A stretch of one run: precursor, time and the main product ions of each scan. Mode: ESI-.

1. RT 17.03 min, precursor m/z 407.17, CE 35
203.03 100
304.17 4
338.83 5
360.87 22
361.95 4

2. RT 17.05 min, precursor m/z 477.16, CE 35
431.05 100
432.19 7

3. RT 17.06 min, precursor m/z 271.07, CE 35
202.99 44
204.04 6
224.99 100
226.11 12

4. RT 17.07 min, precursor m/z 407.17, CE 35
203.02 100
303.92 3
338.86 5
360.90 20
361.92 4

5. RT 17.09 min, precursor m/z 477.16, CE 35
431.06 100
432.15 6

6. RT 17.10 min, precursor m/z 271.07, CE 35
202.99 41
204.12 5
224.99 100
226.03 12

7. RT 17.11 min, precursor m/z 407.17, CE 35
203.02 100
207.03 4
265.05 6
271.11 3
304.09 7
322.98 4
338.85 10
359.92 3
360.86 34
361.85 4

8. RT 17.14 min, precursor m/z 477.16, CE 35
290.92 4
387.96 5
430.99 100
432.04 11

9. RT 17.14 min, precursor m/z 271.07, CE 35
203.02 40
204.11 6
225.02 100
226.05 13

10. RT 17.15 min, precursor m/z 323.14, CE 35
100.94 57
112.92 56
118.92 83
124.85 13
131.01 15
143.01 41
143.98 7
148.77 9
161.04 54
175.04 15
178.92 27
202.97 11
244.21 100
245.25 15
254.78 18
262.16 13
263.04 10
264.22 11
264.89 85
265.95 10
266.82 15
277.06 75
277.84 10
284.95 11
288.04 70
290.12 20
304.78 20
305.92 8

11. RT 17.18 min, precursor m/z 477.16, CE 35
291.04 7
388.04 11
429.79 5
431.02 100
432.05 24

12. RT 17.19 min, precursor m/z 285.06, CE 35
108.94 6
150.99 4
151.99 23
152.95 100
154.05 8
163.02 3
165.08 5
179.01 4

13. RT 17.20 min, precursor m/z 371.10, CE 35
163.00 43
164.08 4
286.96 10
324.93 100
325.99 13

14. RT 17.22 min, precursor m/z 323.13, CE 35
100.85 75
112.97 100
118.91 93
124.99 16
127.15 8
130.94 43
143.07 96
149.09 11
161.08 68
178.86 45
204.97 8
218.96 9
243.35 14
244.07 70
245.04 26
255.01 27
263.04 8
264.31 20
264.92 70
266.77 26
276.21 12
276.98 41
285.03 11
286.12 19
287.37 16
288.02 64
289.10 23
306.35 8

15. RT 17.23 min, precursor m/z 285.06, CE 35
109.04 7
151.12 4
151.89 23
152.90 100
153.96 6
163.00 4
164.91 7
178.94 5
224.99 5

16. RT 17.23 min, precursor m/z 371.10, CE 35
162.93 59
163.97 4
286.78 13
324.40 11
325.03 100
325.95 16

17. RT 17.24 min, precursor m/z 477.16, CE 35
218.85 3
290.95 27
387.99 35
407.76 4
408.88 8
409.89 8
420.82 7
429.87 4
431.01 100
431.94 31

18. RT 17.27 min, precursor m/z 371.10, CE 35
163.07 42
164.06 6
285.18 4
286.78 16
324.96 100
325.86 17
327.93 4

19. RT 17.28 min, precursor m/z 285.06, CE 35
108.11 3
109.15 5
151.91 22
152.90 100
153.91 8
165.05 6
178.92 6
225.08 3
239.84 4

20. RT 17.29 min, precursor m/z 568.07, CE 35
185.02 4
206.98 21
218.98 10
304.14 19
322.93 11
324.03 3
345.25 5
347.79 100
348.87 7
508.98 4
510.99 5
520.59 12
521.61 7
522.81 12
523.79 4
548.58 6

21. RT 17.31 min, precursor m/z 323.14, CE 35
100.94 25
112.98 25
118.86 34
130.98 15
142.94 24
148.92 8
158.96 8
161.00 20
178.95 21
220.93 10
244.13 100
245.15 14
254.89 27
261.87 7
264.85 73
265.84 11
266.75 18
275.87 17
276.70 14
278.06 11
278.88 17
283.50 13
285.05 9
287.90 72
289.14 17
290.07 8
303.90 9
306.21 8

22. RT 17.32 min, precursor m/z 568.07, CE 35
185.03 6
207.14 19
218.96 4
304.11 12
343.17 4
347.82 100
405.02 3
484.91 4
500.67 5
508.83 5
519.97 4
520.86 8
521.84 11
522.69 5

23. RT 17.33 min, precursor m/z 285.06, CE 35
109.03 7
150.95 4
151.97 23
152.93 100
154.01 9
163.02 4
165.05 5
178.96 7
237.83 4
238.77 5
239.83 6

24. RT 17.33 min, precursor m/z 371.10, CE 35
163.01 39
236.01 7
286.87 32
303.10 4
323.58 4
324.96 100
325.94 18
326.87 6

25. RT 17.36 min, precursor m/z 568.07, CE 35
184.97 9
207.09 26
218.98 6
304.09 20
347.81 100
431.11 4
483.90 4
484.64 4
509.04 4
520.73 14
521.71 15
522.54 5

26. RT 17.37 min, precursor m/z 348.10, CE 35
207.01 98
208.09 13
290.87 33
291.98 4
292.97 4
304.02 100
304.99 22

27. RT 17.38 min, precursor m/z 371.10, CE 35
162.97 31
208.06 7
209.11 7
220.80 3
233.27 3
235.86 4
284.27 4
285.22 4
286.87 56
287.99 4
303.94 4
311.05 4
313.85 4
314.75 7
324.94 100
325.90 14
326.69 5
352.30 4

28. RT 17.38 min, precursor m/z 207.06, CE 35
73.83 22
161.00 100
161.86 5
162.94 19
163.89 4
172.96 66
174.06 6
189.01 8
189.85 5

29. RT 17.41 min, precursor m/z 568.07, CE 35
184.98 8
207.04 24
218.95 5
304.06 21
346.22 3
347.20 13
347.86 100
499.08 3
500.79 5
511.05 5
520.16 5
520.85 9
522.05 14
548.92 3

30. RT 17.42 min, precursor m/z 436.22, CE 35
131.96 5
156.21 6
158.98 8
185.06 4
214.81 4
228.10 85
229.11 16
256.07 13
274.21 31
275.30 11
277.11 5
300.29 6
303.14 49
304.93 8
346.97 6
350.88 15
352.90 11
366.81 42
367.84 8
368.76 21
381.67 8
388.95 40
390.12 36
391.04 40
392.00 8
417.00 13
418.12 100
419.23 33

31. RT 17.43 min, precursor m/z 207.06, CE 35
73.96 18
133.98 4
145.90 6
160.99 97
162.00 5
162.90 20
163.90 7
172.93 100
173.93 13
188.90 10

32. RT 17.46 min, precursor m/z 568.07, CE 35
185.00 10
206.96 13
218.98 4
304.20 23
347.21 16
347.94 100
432.20 5
484.23 4
498.82 4
508.86 3
520.05 9
520.74 8
521.79 14
522.67 6
549.04 5

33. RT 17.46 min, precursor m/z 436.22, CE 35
159.05 7
190.93 7
210.35 3
220.86 4
228.14 69
230.09 5
235.03 7
256.32 5
274.24 21
275.40 9
303.14 26
304.40 7
307.97 5
350.90 24
352.49 5
359.04 4
366.72 48
368.00 4
368.81 16
387.95 5
388.92 31
390.19 28
391.06 40
392.02 7
416.14 4
416.78 6
418.24 100
419.29 23

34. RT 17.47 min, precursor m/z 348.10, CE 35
206.99 97
208.01 11
290.86 32
292.09 3
304.03 100
304.97 18

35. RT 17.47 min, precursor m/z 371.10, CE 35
162.97 18
191.10 3
208.17 10
208.97 11
235.97 7
286.73 50
287.72 3
302.61 4
312.87 5
324.95 100
326.01 5
326.95 7
352.40 3

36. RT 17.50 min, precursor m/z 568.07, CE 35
185.04 11
207.04 15
218.89 10
304.01 18
347.82 100
348.86 5
484.91 4
498.60 3
521.05 7
521.95 10
523.05 3

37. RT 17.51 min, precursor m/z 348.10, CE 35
206.98 100
207.98 15
290.83 30
291.83 3
292.91 6
304.00 96
305.04 19

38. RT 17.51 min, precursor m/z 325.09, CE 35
119.04 5
162.93 100
163.95 6
266.84 7

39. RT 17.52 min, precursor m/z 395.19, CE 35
310.69 3
326.95 7
347.33 4
347.97 15
349.09 100
350.15 10

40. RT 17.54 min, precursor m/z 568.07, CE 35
185.11 23
207.09 32
218.83 18
304.09 19
305.16 3
347.32 39
348.04 100
349.06 4
394.10 3
404.78 3
415.99 3
432.52 7
498.89 4
500.50 8
510.17 6
520.97 10
521.87 16
522.91 10

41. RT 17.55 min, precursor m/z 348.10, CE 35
207.00 98
208.03 12
290.87 32
292.90 3
303.96 100
305.00 21

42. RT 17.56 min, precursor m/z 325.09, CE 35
119.01 8
162.92 100
163.94 6
266.87 5

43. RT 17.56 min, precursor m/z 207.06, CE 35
73.87 21
110.07 4
160.94 100
161.93 4
163.02 15
164.03 6
173.01 74
174.07 11
189.05 8

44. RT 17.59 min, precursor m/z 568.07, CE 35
185.01 9
207.08 23
218.91 4
304.07 12
347.75 100
348.77 4
483.77 4
499.90 6
521.33 8
522.19 5

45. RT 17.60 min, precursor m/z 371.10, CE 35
163.08 8
208.08 25
235.81 9
281.91 3
286.86 40
287.86 4
302.83 4
303.87 3
323.80 4
324.91 100
325.98 15
326.77 4
327.77 3
352.87 5

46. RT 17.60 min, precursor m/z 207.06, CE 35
73.91 23
110.12 4
161.06 100
162.92 14
163.87 4
173.00 70
174.15 12
189.12 6

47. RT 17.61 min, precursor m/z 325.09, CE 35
119.02 6
162.96 100
163.93 6
266.86 5
307.13 3

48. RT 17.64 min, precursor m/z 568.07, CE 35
185.11 6
207.07 17
219.01 4
304.06 14
347.82 100
416.53 3
500.48 4
508.77 4
520.65 6
521.74 14
522.69 5

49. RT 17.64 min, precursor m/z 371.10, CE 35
162.99 7
208.13 8
219.01 3
235.89 10
286.82 38
302.52 4
303.88 3
312.76 4
323.86 3
324.98 100
325.87 4
326.73 10
327.75 5

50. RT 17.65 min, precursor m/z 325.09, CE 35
119.09 6
162.94 100
164.01 7
266.88 5

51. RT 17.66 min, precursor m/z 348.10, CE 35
206.99 100
207.96 12
290.81 33
292.88 4
304.01 98
304.96 16

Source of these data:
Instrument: Thermo Scientific LTQ FT
